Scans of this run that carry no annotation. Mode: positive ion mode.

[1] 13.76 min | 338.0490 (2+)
'56.050': 123; '71.037': 999; '73.034': 520
'91.622': 628; '116.555': 123; '143.888': 124
'188.071': 138; '239.619': 123; '305.362': 135
'332.819': 124

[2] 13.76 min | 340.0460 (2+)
'71.037': 999; '73.034': 731; '167.306': 186
'179.041': 186; '265.162': 182; '271.107': 182
'272.187': 210; '301.465': 233; '309.882': 200
'313.360': 183

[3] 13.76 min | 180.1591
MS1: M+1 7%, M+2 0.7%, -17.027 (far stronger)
'86.000': 378; '121.162': 384; '137.107': 999
'150.930': 496

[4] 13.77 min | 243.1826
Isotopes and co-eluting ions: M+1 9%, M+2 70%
'104.107': 999

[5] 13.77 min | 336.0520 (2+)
'56.050': 139; '72.081': 80; '86.096': 616
'104.053': 316; '120.081': 999; '143.118': 175
'159.092': 181; '177.102': 183; '188.071': 408
'205.097': 84

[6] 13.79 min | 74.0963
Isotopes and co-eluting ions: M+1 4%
'56.050': 6; '74.096': 999

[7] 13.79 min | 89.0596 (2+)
'58.525': 28; '65.847': 33; '68.257': 27
'72.044': 35; '83.744': 29; '87.004': 143
'89.060': 999; '96.009': 44; '100.381': 31
'108.021': 31

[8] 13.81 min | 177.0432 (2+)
'59.049': 86; '94.899': 55; '107.086': 54
'135.927': 586; '149.023': 71; '149.096': 65
'153.937': 999; '159.080': 95; '159.107': 52
'159.117': 62

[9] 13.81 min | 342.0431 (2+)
'70.065': 307; '71.037': 307; '86.096': 999
'162.163': 181; '188.158': 189; '199.180': 201
'230.433': 187; '232.120': 202; '313.779': 181
'335.776': 209

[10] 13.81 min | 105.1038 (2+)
'58.065': 86; '59.069': 117; '60.081': 754
'61.084': 999

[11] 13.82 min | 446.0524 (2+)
'52.087': 75; '71.037': 350; '73.034': 155
'88.064': 153; '90.061': 69; '177.043': 613
'179.040': 999; '181.038': 189; '221.707': 21
'288.247': 22

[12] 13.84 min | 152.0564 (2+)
'109.051': 6; '110.035': 23; '128.045': 15
'135.030': 46; '152.057': 999

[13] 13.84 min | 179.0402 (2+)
'59.049': 150; '91.622': 999; '96.896': 125
'119.085': 235; '121.065': 140; '133.101': 333
'137.923': 126; '155.933': 764; '161.096': 194
'164.040': 156

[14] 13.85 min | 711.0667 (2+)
'71.037': 164; '88.063': 66; '177.043': 999
'179.041': 597; '181.038': 63; '283.049': 117
'285.046': 161; '287.043': 47; '336.052': 32
'338.050': 66

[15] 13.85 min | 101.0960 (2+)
'53.003': 52; '55.055': 262; '57.070': 999
'59.049': 47; '60.045': 33

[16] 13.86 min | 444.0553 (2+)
'71.037': 380; '73.034': 50; '80.948': 46
'88.064': 124; '170.970': 25; '177.043': 999
'179.040': 614; '263.667': 26; '289.889': 25
'390.073': 25

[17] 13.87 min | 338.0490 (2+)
'71.037': 999; '73.034': 201; '101.540': 94
'161.719': 94; '170.408': 126; '177.044': 164
'177.928': 94; '183.085': 108; '250.237': 98
'286.289': 106

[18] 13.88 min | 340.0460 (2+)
'71.037': 999; '73.034': 703; '91.622': 194
'141.920': 177; '151.158': 150; '154.069': 186
'179.040': 269; '192.067': 151; '196.272': 171
'337.045': 169

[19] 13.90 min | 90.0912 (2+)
'70.065': 49; '72.081': 999; '90.091': 630

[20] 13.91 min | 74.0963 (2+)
'74.060': 18; '74.096': 999

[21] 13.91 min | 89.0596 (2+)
'57.219': 24; '58.029': 27; '72.044': 48
'72.081': 42; '74.998': 28; '81.260': 24
'87.004': 114; '89.060': 999; '99.948': 28
'108.958': 38

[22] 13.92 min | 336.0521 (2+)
'56.050': 114; '71.037': 77; '72.081': 62
'86.096': 922; '104.053': 149; '120.081': 999
'143.118': 207; '188.070': 227; '223.107': 97
'233.165': 80

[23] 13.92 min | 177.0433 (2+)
'59.049': 121; '91.622': 479; '118.967': 76
'121.101': 82; '135.926': 594; '149.023': 105
'153.937': 999; '159.080': 110; '159.117': 127
'171.948': 107

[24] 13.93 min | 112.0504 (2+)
'69.045': 31; '94.040': 11; '95.024': 83
'112.050': 999

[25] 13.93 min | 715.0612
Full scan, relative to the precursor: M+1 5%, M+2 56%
'71.037': 135; '73.034': 55; '88.064': 77
'177.044': 553; '179.041': 999; '181.038': 383
'283.050': 51; '285.047': 162; '287.044': 162
'340.047': 58

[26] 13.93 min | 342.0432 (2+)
'70.065': 174; '73.034': 256; '74.096': 945
'86.096': 999; '116.071': 650; '159.488': 133
'163.438': 127; '199.181': 168; '260.637': 119
'350.782': 153

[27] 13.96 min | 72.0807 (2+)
'55.055': 83; '56.050': 23; '57.058': 51
'70.065': 71; '72.081': 999

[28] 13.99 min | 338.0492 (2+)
'71.037': 999; '73.034': 562; '91.623': 587
'154.086': 168; '155.090': 175; '160.000': 170
'182.082': 184; '183.085': 211; '188.071': 162
'360.022': 173

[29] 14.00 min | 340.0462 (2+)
'71.037': 792; '73.034': 999; '91.621': 284
'91.624': 160; '112.784': 148; '149.809': 185
'179.041': 161; '185.722': 159; '195.490': 145
'227.776': 169

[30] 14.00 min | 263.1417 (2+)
'86.096': 999; '104.053': 66; '133.032': 34
'150.058': 108; '169.133': 29

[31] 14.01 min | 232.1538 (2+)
'60.081': 85; '85.028': 999; '144.102': 26
'173.081': 118; '232.154': 133

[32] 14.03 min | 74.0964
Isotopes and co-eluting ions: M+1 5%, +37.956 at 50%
'74.060': 10; '74.096': 999

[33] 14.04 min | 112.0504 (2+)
'69.045': 30; '94.040': 8; '95.024': 80
'112.050': 999

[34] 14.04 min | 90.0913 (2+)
'70.065': 55; '72.081': 999; '90.091': 620

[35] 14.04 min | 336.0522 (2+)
'56.050': 67; '71.037': 66; '72.081': 118
'86.096': 999; '104.053': 127; '120.081': 979
'136.076': 328; '188.071': 145; '219.149': 63
'223.107': 141

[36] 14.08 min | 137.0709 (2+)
'94.040': 8; '94.065': 42; '110.035': 16
'110.060': 12; '119.035': 8; '137.071': 999

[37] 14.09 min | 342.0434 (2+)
'71.037': 300; '73.034': 248; '74.096': 999
'86.096': 760; '116.071': 313; '146.203': 204
'192.438': 227; '199.181': 195; '250.666': 183
'335.115': 190

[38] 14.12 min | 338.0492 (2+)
'71.037': 943; '73.034': 138; '91.622': 454
'130.065': 999; '177.044': 221; '182.081': 224
'183.085': 402; '217.027': 236; '232.652': 116
'292.737': 121

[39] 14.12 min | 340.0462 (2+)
'71.037': 667; '72.081': 140; '73.034': 209
'119.346': 98; '130.065': 999; '142.238': 113
'159.653': 109; '281.961': 121; '306.926': 102
'322.456': 110

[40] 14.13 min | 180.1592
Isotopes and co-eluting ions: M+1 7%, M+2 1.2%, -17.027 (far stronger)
'58.988': 514; '69.064': 543; '70.004': 490
'80.001': 490; '111.092': 724; '137.107': 999

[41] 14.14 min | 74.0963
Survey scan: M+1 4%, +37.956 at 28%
'74.060': 13; '74.096': 999

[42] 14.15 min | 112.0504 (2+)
'69.045': 30; '94.040': 12; '95.024': 90
'112.050': 999

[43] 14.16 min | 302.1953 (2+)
'62.060': 89; '81.070': 57; '86.096': 160
'102.091': 999; '123.117': 346; '128.107': 44
'145.050': 29; '162.076': 66; '202.107': 197
'302.196': 257

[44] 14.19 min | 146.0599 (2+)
'58.065': 32; '72.081': 620; '75.092': 59
'91.054': 37; '112.112': 159; '118.065': 999
'129.139': 115; '146.060': 517

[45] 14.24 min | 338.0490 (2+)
'71.037': 230; '80.948': 521; '82.945': 113
'130.065': 999; '154.086': 90; '155.090': 98
'182.082': 270; '183.085': 357; '210.050': 240
'217.027': 80

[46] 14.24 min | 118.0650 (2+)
'58.065': 17; '72.081': 26; '76.928': 61
'77.039': 46; '86.096': 55; '91.054': 42
'95.049': 211; '101.120': 14; '105.045': 183
'118.065': 999

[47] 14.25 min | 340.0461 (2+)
'71.037': 344; '73.034': 139; '80.948': 303
'82.945': 167; '120.081': 114; '130.065': 999
'210.050': 371; '239.066': 90; '280.695': 90
'294.307': 87

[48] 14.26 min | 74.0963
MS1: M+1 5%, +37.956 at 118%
'74.060': 9; '74.096': 999

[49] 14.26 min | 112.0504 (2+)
'69.045': 33; '94.040': 10; '95.024': 84
'112.050': 999

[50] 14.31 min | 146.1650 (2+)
'58.065': 54; '72.081': 999; '75.092': 82
'84.081': 33; '112.112': 244; '118.065': 332
'129.139': 175; '146.165': 168

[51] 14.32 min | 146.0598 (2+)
'58.065': 46; '72.081': 999; '75.092': 79
'84.081': 32; '112.112': 243; '118.065': 311
'129.139': 179; '146.060': 181

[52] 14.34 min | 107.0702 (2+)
'79.054': 999; '89.060': 114; '95.049': 40
'105.045': 33

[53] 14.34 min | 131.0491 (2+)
'103.054': 999; '114.091': 31; '131.049': 53

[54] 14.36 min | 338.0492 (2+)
'71.037': 983; '73.034': 233; '130.065': 661
'132.230': 185; '154.086': 235; '155.089': 655
'179.041': 256; '182.081': 761; '183.085': 999
'237.510': 186

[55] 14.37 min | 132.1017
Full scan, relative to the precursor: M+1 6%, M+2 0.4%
'86.096': 999; '132.102': 30

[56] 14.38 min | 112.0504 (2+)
'69.045': 35; '94.040': 13; '95.024': 84
'112.050': 999

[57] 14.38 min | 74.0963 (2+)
'74.060': 9; '74.096': 999

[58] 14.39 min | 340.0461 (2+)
'71.037': 999; '73.034': 415; '91.621': 213
'91.623': 303; '179.041': 249; '185.121': 239
'220.682': 256; '272.723': 257; '330.059': 242
'345.484': 204

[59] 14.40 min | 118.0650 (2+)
'58.065': 66; '59.073': 44; '72.081': 68
'76.928': 212; '77.039': 45; '91.054': 44
'95.049': 272; '100.076': 26; '105.045': 265
'118.065': 999

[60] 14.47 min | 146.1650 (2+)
'58.065': 52; '72.081': 999; '75.092': 86
'84.081': 37; '112.112': 251; '118.065': 32
'129.139': 179; '146.165': 184

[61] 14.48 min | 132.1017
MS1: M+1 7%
'86.096': 999; '132.102': 27

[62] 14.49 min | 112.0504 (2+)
'69.045': 32; '94.040': 12; '95.024': 84
'112.050': 999

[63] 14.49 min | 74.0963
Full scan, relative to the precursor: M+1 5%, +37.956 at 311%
'74.060': 10; '74.096': 999

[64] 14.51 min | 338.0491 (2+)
'71.037': 476; '112.896': 999; '114.893': 991
'120.081': 87; '154.087': 94; '155.089': 137
'182.081': 158; '183.085': 371; '256.263': 158
'345.533': 95

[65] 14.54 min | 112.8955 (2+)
'58.065': 20; '69.045': 26; '70.048': 43
'70.065': 93; '95.024': 19; '95.043': 19
'96.021': 32; '96.027': 180; '96.081': 67
'112.896': 999

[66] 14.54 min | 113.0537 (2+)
'69.045': 10; '70.048': 23; '70.065': 42
'91.623': 8; '95.024': 8; '95.043': 8
'96.021': 14; '96.027': 72; '96.081': 38
'113.054': 999

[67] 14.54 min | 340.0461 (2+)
'71.037': 48; '73.034': 91; '112.896': 645
'114.893': 999; '116.891': 295; '136.894': 52
'185.254': 52; '219.632': 49; '240.342': 46
'290.134': 53

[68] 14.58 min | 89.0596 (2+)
'71.069': 36; '72.045': 97; '72.081': 157
'72.937': 55; '74.998': 75; '75.496': 30
'87.004': 340; '89.060': 999; '90.948': 49
'108.958': 75

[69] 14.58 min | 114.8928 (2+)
'72.081': 14; '74.096': 6; '86.084': 19
'114.893': 999

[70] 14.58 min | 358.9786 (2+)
'55.990': 217; '56.974': 49; '91.966': 999
'93.963': 196; '112.895': 29

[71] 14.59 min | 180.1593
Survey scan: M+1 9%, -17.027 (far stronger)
'64.943': 575; '82.967': 550; '83.085': 731
'137.107': 999; '152.070': 716; '177.927': 733

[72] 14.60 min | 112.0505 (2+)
'69.045': 33; '94.040': 8; '95.024': 78
'95.585': 5; '112.051': 999

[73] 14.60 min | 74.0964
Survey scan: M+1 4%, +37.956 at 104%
'74.060': 25; '74.096': 999

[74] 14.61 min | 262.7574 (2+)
'70.065': 111; '112.896': 999; '114.893': 548

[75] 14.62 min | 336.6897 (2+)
'112.896': 999; '114.893': 372

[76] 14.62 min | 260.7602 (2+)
'112.896': 999

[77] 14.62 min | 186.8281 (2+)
'83.085': 27; '88.022': 98; '112.896': 999

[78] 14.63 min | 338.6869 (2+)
'112.896': 999; '114.893': 996; '116.891': 93

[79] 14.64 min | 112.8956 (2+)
'70.065': 7; '112.896': 999

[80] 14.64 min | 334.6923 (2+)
'112.896': 999

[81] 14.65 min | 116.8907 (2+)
'72.044': 33; '72.081': 17; '73.084': 7
'91.623': 8; '116.891': 999

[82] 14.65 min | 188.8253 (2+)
'112.896': 999; '114.115': 30; '114.893': 918
'147.063': 21

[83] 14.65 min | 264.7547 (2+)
'86.096': 38; '112.896': 620; '114.893': 999
'116.891': 152; '122.071': 111; '144.048': 20

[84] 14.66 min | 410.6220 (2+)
'112.896': 999; '114.893': 260

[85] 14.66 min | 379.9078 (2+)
'112.896': 999; '114.893': 210

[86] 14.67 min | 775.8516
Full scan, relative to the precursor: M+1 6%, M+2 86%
'112.895': 45; '186.828': 321; '188.826': 259
'190.823': 51; '239.831': 720; '241.828': 999
'243.826': 315; '292.834': 61; '294.831': 123
'296.829': 52

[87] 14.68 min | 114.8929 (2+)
'57.958': 5; '114.893': 999; '124.258': 6

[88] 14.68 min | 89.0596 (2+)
'72.044': 62; '72.081': 42; '72.937': 45
'74.998': 37; '75.496': 43; '87.004': 329
'89.060': 999; '90.948': 125; '99.948': 35
'108.958': 48

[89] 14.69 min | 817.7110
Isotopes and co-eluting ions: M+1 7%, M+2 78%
'112.896': 38; '262.757': 22; '334.693': 466
'336.690': 999; '338.687': 533; '340.685': 69

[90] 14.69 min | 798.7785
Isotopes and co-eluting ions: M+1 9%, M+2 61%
'112.895': 48; '114.893': 23; '260.760': 466
'262.758': 999; '264.755': 543; '266.753': 106
'313.764': 60; '315.761': 194; '317.758': 183
'319.755': 40

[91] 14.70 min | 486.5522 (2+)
'112.896': 999; '114.893': 467; '116.891': 30

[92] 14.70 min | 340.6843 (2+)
'112.896': 518; '114.893': 999; '116.891': 247

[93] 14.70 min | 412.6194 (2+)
'112.896': 999; '114.893': 639; '116.891': 49

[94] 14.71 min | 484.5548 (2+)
'112.896': 999; '114.893': 200; '186.828': 23

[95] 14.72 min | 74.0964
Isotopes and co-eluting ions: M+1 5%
'74.060': 23; '74.096': 999

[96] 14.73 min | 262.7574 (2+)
'70.065': 450; '86.096': 96; '112.896': 999
'114.893': 493

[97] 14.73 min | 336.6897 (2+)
'112.896': 999; '114.893': 357

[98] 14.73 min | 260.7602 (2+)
'98.096': 45; '112.896': 999

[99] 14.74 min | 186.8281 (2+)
'72.081': 32; '83.085': 64; '88.021': 296
'112.896': 999; '127.058': 29; '139.058': 125
'145.069': 52; '159.113': 22

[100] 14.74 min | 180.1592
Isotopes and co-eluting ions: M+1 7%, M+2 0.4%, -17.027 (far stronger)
'83.872': 423; '85.028': 665; '89.060': 999
'103.022': 563; '127.039': 646; '137.107': 592

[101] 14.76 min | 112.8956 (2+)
'56.918': 9; '58.464': 8; '68.451': 8
'68.472': 8; '70.065': 50; '80.751': 8
'85.028': 9; '96.081': 12; '112.896': 999
'122.481': 8

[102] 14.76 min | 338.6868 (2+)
'112.896': 999; '114.893': 908; '116.891': 97

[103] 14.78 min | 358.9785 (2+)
'55.990': 270; '56.974': 42; '86.096': 286
'91.622': 39; '91.966': 999; '93.963': 191
'132.102': 120

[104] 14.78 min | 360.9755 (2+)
'55.990': 257; '56.974': 54; '57.988': 68
'70.065': 49; '86.096': 85; '91.966': 797
'93.963': 474; '129.018': 999; '157.013': 71
'185.081': 142

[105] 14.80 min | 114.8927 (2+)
'59.049': 37; '69.070': 244; '70.065': 999
'72.081': 46; '73.065': 45; '86.084': 51
'97.065': 62; '97.076': 61; '114.893': 555

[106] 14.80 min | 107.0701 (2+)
'63.044': 73; '63.229': 34; '64.928': 29
'67.190': 29; '68.958': 30; '70.666': 29
'79.054': 55; '89.060': 999; '91.054': 37
'107.070': 55

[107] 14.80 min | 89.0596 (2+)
'70.368': 33; '71.068': 70; '72.044': 67
'72.081': 339; '72.937': 42; '74.998': 124
'87.004': 370; '89.060': 999; '90.948': 100
'108.958': 32

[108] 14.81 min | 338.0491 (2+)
'71.037': 297; '73.034': 65; '112.896': 999
'114.893': 795; '116.891': 75; '155.090': 78
'182.081': 202; '183.085': 174; '314.799': 48
'352.658': 47

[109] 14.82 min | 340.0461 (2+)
'71.037': 648; '73.034': 574; '91.623': 159
'110.071': 159; '112.896': 599; '114.893': 999
'120.081': 196; '146.027': 171; '213.240': 150
'290.953': 172

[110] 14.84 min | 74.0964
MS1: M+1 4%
'74.060': 21; '74.096': 999

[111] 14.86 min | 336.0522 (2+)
'71.037': 999; '80.655': 213; '86.096': 268
'91.623': 282; '104.053': 325; '113.455': 199
'139.258': 196; '161.338': 203; '302.478': 219
'354.539': 204

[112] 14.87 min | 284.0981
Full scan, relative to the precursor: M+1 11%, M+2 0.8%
'152.057': 999

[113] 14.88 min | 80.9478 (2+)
'57.893': 6; '63.070': 7; '66.019': 7
'70.099': 8; '80.948': 999

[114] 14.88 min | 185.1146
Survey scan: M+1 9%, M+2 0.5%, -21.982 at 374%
'185.115': 999

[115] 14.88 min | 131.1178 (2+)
'56.050': 8; '58.065': 8; '70.065': 14
'84.081': 13; '87.092': 6; '88.076': 56
'89.906': 6; '113.107': 13; '129.102': 11
'131.118': 999

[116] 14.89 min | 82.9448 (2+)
'54.726': 6; '55.055': 96; '59.935': 6
'70.704': 6; '74.909': 6; '78.009': 6
'82.945': 999; '86.406': 6

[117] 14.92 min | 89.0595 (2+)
'72.081': 150; '72.937': 85; '74.998': 417
'86.506': 115; '87.004': 999; '89.060': 960
'90.948': 312; '91.624': 84; '96.009': 335
'108.958': 94

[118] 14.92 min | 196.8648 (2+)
'80.948': 999

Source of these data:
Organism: Mus musculus
Mass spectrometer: Thermo Exactive Plus Orbitrap
Sample: method: HILIC, positive mode; treatment: cystine starvation; genotype: wild type; material: bone marrow-derived macrophages; time: 9 h; chromatography: HILIC; XBridge BEH Amide (150 x 2.1mm, 2.5um)
Data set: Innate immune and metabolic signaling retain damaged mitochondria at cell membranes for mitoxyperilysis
